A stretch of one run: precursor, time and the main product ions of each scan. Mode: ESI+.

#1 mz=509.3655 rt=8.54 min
97.065 (24), 135.120 (18), 137.061 (18), 138.059 (14), 138.071 (18), 139.071 (29), 141.068 (24), 157.857 (16), 164.142 (21), 165.049 (100), 168.056 (27), 168.081 (41), 170.117 (18), 178.076 (21), 180.071 (58), 181.081 (13), 182.097 (17), 185.094 (20), 218.175 (22), 238.094 (16), 260.216 (15), 262.227 (28), 279.083 (18), 283.124 (18), 283.176 (17), 307.268 (20), 319.034 (14), 321.290 (21), 323.294 (13), 375.250 (17), 428.353 (18), 436.295 (20), 446.361 (12), 505.347 (13), 507.351 (21), 507.417 (25)

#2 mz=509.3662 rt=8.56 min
97.103 (5), 129.040 (3), 138.065 (13), 139.069 (10), 140.080 (9), 141.082 (4), 164.082 (3), 165.050 (8), 168.080 (3), 171.141 (3), 173.111 (5), 180.077 (16), 181.079 (4), 181.114 (3), 185.060 (21), 185.129 (5), 206.204 (4), 209.070 (4), 246.185 (4), 246.212 (7), 274.222 (3), 282.206 (4), 283.269 (4), 297.289 (4), 305.244 (4), 323.297 (4), 329.269 (4), 335.265 (4), 337.233 (3), 409.322 (3), 428.367 (4), 445.374 (5), 447.380 (5), 506.445 (3), 507.438 (4), 509.362 (100)

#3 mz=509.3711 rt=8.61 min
97.101 (11), 99.076 (10), 125.102 (9), 129.038 (9), 139.078 (21), 140.084 (23), 142.947 (9), 147.108 (8), 150.142 (8), 165.022 (13), 165.050 (18), 168.080 (14), 180.067 (8), 180.087 (12), 183.103 (9), 185.046 (9), 192.801 (8), 203.107 (9), 240.151 (9), 265.254 (9), 282.161 (9), 289.254 (8), 293.209 (10), 297.283 (13), 369.337 (9), 383.346 (8), 390.359 (9), 428.335 (10), 443.335 (9), 446.353 (9), 476.354 (9), 506.433 (11), 507.356 (9), 507.383 (11), 507.435 (16), 509.373 (100)

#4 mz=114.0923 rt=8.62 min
96.086 (100)

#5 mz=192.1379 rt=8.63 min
105.038 (7), 105.068 (26), 106.074 (6), 122.057 (6), 122.084 (15), 158.128 (2), 192.139 (100)

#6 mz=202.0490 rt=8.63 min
88.112 (13), 155.142 (3), 156.116 (6), 172.055 (5), 202.045 (100)

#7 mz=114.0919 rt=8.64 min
113.073 (24), 114.036 (20), 114.057 (21), 114.093 (100), 114.128 (15)

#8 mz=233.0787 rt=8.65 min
124.084 (8), 190.872 (3), 206.063 (6), 233.077 (100)

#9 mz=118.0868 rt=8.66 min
117.026 (19), 117.066 (35), 118.087 (100)

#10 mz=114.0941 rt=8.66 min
113.040 (11), 113.058 (14), 113.076 (9), 114.073 (43), 114.091 (100)

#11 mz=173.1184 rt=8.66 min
108.954 (16), 109.108 (84), 128.103 (79), 130.125 (87), 139.084 (47), 173.119 (100)

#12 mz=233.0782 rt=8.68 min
190.118 (18), 233.082 (100)

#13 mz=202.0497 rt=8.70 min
184.133 (5), 202.048 (100)

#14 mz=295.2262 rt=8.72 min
95.089 (30), 99.086 (14), 123.119 (9), 148.986 (4), 151.111 (12), 158.115 (3), 161.129 (18), 163.117 (11), 165.110 (12), 167.100 (8), 171.099 (8), 173.114 (13), 173.160 (7), 178.128 (16), 189.070 (11), 189.105 (19), 197.160 (10), 225.148 (7), 237.127 (8), 257.128 (6), 259.203 (14), 275.211 (13), 276.198 (14), 277.138 (15), 277.179 (8), 277.219 (100), 278.171 (9), 278.204 (11), 278.220 (14), 279.220 (13), 293.165 (4), 293.210 (31), 293.295 (15), 293.322 (6)

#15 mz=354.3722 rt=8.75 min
156.116 (3), 161.077 (3), 161.112 (4), 169.005 (2), 184.162 (2), 190.890 (2), 199.076 (3), 203.212 (1), 210.124 (3), 210.174 (3), 212.190 (2), 222.064 (2), 230.105 (2), 268.182 (4), 269.244 (2), 277.194 (4), 284.011 (3), 284.226 (2), 284.248 (2), 284.296 (10), 284.794 (1), 284.855 (1), 285.290 (4), 295.238 (3), 298.315 (2), 308.794 (3), 317.325 (2), 336.704 (1), 352.272 (5), 352.359 (27), 354.371 (100)

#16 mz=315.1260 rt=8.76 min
91.053 (2), 93.076 (9), 95.082 (8), 99.073 (9), 105.031 (27), 110.110 (10), 136.122 (7), 146.108 (10), 149.028 (8), 149.060 (100), 173.120 (11), 177.130 (8), 190.168 (9), 228.132 (5), 251.179 (6), 260.949 (3), 267.989 (6), 277.216 (10), 278.221 (6), 294.755 (10), 295.201 (7), 296.236 (8), 313.248 (10), 313.321 (7)

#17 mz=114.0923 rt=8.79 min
86.056 (100)

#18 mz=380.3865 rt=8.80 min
88.112 (15), 102.045 (14), 109.087 (16), 114.094 (16), 170.150 (10), 184.151 (9), 198.159 (18), 222.215 (9), 225.184 (8), 251.058 (11), 262.194 (8), 263.227 (11), 275.268 (10), 286.102 (11), 287.262 (17), 310.312 (8), 324.306 (8), 338.104 (15), 362.312 (14), 378.304 (38), 380.386 (100)

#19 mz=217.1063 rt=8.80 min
198.190 (100)

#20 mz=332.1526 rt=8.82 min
105.035 (12), 149.031 (19), 149.057 (100), 150.067 (18), 191.113 (14), 211.150 (3), 224.890 (6), 239.248 (16), 260.084 (6), 283.233 (21), 296.231 (18), 314.270 (8), 315.096 (14), 330.179 (5)

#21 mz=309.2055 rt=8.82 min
121.092 (15), 137.104 (25), 155.101 (26), 165.093 (16), 173.122 (19), 174.094 (16), 178.096 (19), 188.111 (17), 193.109 (29), 273.172 (11), 276.035 (7), 276.251 (4), 290.101 (14), 290.213 (20), 291.198 (100), 292.195 (38), 293.189 (17), 307.132 (25), 307.203 (25), 307.278 (15)

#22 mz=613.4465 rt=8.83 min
99.082 (8), 151.083 (7), 155.102 (9), 195.101 (12), 198.195 (6), 205.124 (8), 213.145 (11), 275.176 (6), 277.123 (6), 277.202 (9), 277.223 (8), 291.232 (6), 293.174 (6), 293.196 (9), 294.220 (10), 294.243 (6), 295.201 (7), 295.226 (16), 296.231 (6), 297.837 (6), 305.150 (6), 311.214 (11), 313.170 (32), 314.227 (8), 331.190 (56), 333.203 (8), 335.231 (19), 337.096 (7), 339.291 (7), 346.313 (8), 356.295 (7), 362.282 (6), 363.314 (8), 384.353 (6), 576.493 (9), 613.439 (100)

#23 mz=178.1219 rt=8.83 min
105.067 (22), 178.120 (100)

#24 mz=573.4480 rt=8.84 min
99.076 (4), 107.052 (4), 139.088 (5), 175.108 (9), 177.093 (7), 179.105 (4), 193.122 (10), 194.125 (7), 207.136 (3), 245.182 (5), 261.089 (4), 261.118 (6), 263.232 (4), 265.253 (5), 273.149 (5), 273.168 (5), 273.190 (9), 277.216 (9), 290.209 (3), 291.197 (100), 292.199 (20), 293.185 (5), 295.235 (4), 309.177 (5), 309.209 (24), 310.211 (10), 337.104 (14), 338.114 (5), 365.106 (4), 365.141 (5), 457.395 (4), 554.445 (8), 555.401 (4), 555.431 (5), 571.412 (10), 573.455 (16)

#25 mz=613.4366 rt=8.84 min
95.094 (4), 138.101 (4), 162.129 (3), 173.120 (4), 186.177 (4), 193.119 (5), 195.103 (6), 201.141 (4), 208.018 (3), 214.161 (5), 255.134 (3), 275.198 (4), 277.220 (15), 283.033 (4), 291.191 (7), 293.188 (4), 293.214 (7), 295.227 (6), 296.230 (6), 298.273 (4), 303.235 (4), 313.169 (6), 321.250 (4), 331.181 (15), 333.194 (17), 333.212 (14), 335.245 (5), 335.352 (4), 346.294 (3), 385.253 (5), 508.448 (3), 594.463 (4), 595.421 (5), 610.354 (4), 611.375 (4), 613.444 (100)

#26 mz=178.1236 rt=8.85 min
105.076 (100), 122.100 (24), 178.127 (26)

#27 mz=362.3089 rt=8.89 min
94.069 (4), 105.035 (13), 106.038 (7), 109.099 (7), 162.121 (4), 163.073 (63), 164.072 (8), 164.146 (10), 164.189 (4), 165.063 (7), 165.149 (4), 179.113 (8), 190.157 (5), 210.201 (6), 221.195 (6), 222.152 (6), 231.191 (4), 235.160 (6), 240.212 (4), 248.241 (6), 266.258 (6), 277.161 (5), 278.207 (2), 304.894 (3), 306.245 (7), 343.217 (4), 345.182 (5), 360.126 (6), 360.234 (5), 360.272 (7), 360.338 (5), 362.306 (100)

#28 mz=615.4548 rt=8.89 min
117.082 (6), 121.092 (6), 195.102 (6), 209.134 (6), 234.158 (5), 245.222 (6), 255.224 (5), 258.161 (5), 271.242 (7), 273.162 (5), 285.003 (5), 295.224 (13), 296.223 (7), 297.079 (6), 314.136 (6), 331.179 (9), 333.164 (8), 333.210 (13), 334.227 (9), 334.260 (6), 335.186 (10), 335.224 (11), 337.117 (13), 337.222 (5), 358.993 (6), 364.310 (5), 365.138 (11), 366.128 (5), 404.307 (6), 405.326 (8), 415.388 (6), 578.504 (7), 612.357 (6), 613.365 (9), 613.448 (29), 615.451 (100)

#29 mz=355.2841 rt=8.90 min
158.125 (22), 175.139 (41), 222.006 (32), 283.265 (30), 284.293 (31), 293.243 (59), 303.224 (23), 311.146 (41), 319.234 (75), 337.288 (34), 353.167 (38), 353.194 (20), 353.253 (30), 353.284 (24), 353.338 (72), 353.364 (100)

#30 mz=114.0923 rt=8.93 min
113.107 (22), 114.070 (24), 114.092 (100)

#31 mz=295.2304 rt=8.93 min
95.038 (23), 105.070 (14), 111.081 (28), 119.084 (21), 121.109 (23), 125.092 (19), 131.081 (24), 147.121 (15), 150.089 (14), 163.092 (14), 163.108 (16), 167.126 (20), 179.145 (18), 183.162 (16), 189.118 (68), 190.125 (20), 192.069 (5), 228.142 (16), 249.157 (18), 256.265 (15), 257.190 (9), 265.191 (15), 276.085 (11), 277.139 (19), 277.214 (96), 277.969 (5), 278.215 (18), 293.213 (45), 293.284 (7), 295.232 (100)

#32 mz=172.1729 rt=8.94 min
89.062 (11), 130.058 (12), 172.174 (100)

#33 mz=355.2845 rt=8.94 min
93.067 (11), 117.061 (18), 207.882 (7), 212.248 (9), 223.063 (10), 230.135 (8), 232.104 (13), 278.193 (10), 284.285 (7), 285.285 (8), 297.078 (7), 336.256 (3), 339.264 (7), 353.245 (7), 353.268 (9), 353.366 (22), 355.282 (100)

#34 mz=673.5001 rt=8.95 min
132.090 (6), 169.027 (5), 180.111 (5), 183.104 (5), 203.067 (5), 211.137 (7), 222.187 (5), 233.151 (6), 234.088 (6), 253.164 (6), 253.189 (5), 255.203 (5), 261.247 (5), 275.187 (5), 331.236 (6), 333.081 (5), 339.286 (5), 351.213 (6), 365.141 (14), 390.281 (6), 391.216 (5), 393.258 (6), 393.309 (5), 408.287 (8), 467.322 (5), 510.354 (5), 574.439 (7), 617.487 (6), 633.481 (5), 641.511 (6), 653.528 (5), 654.402 (5), 659.568 (6), 671.425 (13), 671.492 (26), 673.496 (100)

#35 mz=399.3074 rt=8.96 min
108.047 (20), 161.125 (17), 164.139 (10), 277.142 (17), 277.222 (18), 337.103 (18), 338.126 (19), 339.086 (13), 395.142 (7), 397.125 (8), 397.288 (17), 399.311 (100)

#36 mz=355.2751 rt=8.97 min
179.176 (84), 205.109 (54), 222.048 (100), 229.143 (23), 245.196 (76), 261.228 (32), 267.169 (29), 339.236 (70), 353.206 (57), 353.270 (32), 353.303 (54), 353.336 (61), 353.369 (77)

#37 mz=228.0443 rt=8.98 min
159.157 (11), 200.189 (11), 209.154 (20), 226.044 (10), 228.047 (100)

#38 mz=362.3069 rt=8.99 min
127.149 (4), 133.095 (6), 154.127 (5), 162.050 (6), 162.131 (7), 163.081 (32), 163.159 (4), 163.815 (4), 164.066 (5), 166.085 (5), 172.791 (5), 181.139 (3), 190.158 (4), 192.143 (5), 201.138 (4), 202.146 (4), 206.187 (2), 219.192 (6), 271.152 (6), 288.216 (11), 290.205 (5), 292.195 (4), 306.237 (4), 343.165 (3), 347.278 (3), 360.297 (14), 360.414 (3), 362.309 (100)

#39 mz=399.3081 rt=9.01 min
86.903 (19), 88.118 (20), 91.053 (18), 116.074 (20), 149.095 (14), 177.149 (21), 233.076 (11), 233.178 (13), 243.256 (9), 259.787 (4), 271.261 (15), 299.167 (12), 330.930 (21), 338.107 (6), 338.352 (15), 341.298 (14), 379.277 (10), 380.128 (20), 381.248 (24), 397.301 (13), 399.308 (100)

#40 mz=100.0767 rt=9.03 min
100.076 (100), 100.120 (24)

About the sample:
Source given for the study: environmental samples
Mass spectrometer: maXis
Method: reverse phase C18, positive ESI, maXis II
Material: soil swab near human cadaver
Treatment: cadaver decomposition
Setting: semi-arid steppe facility
Project: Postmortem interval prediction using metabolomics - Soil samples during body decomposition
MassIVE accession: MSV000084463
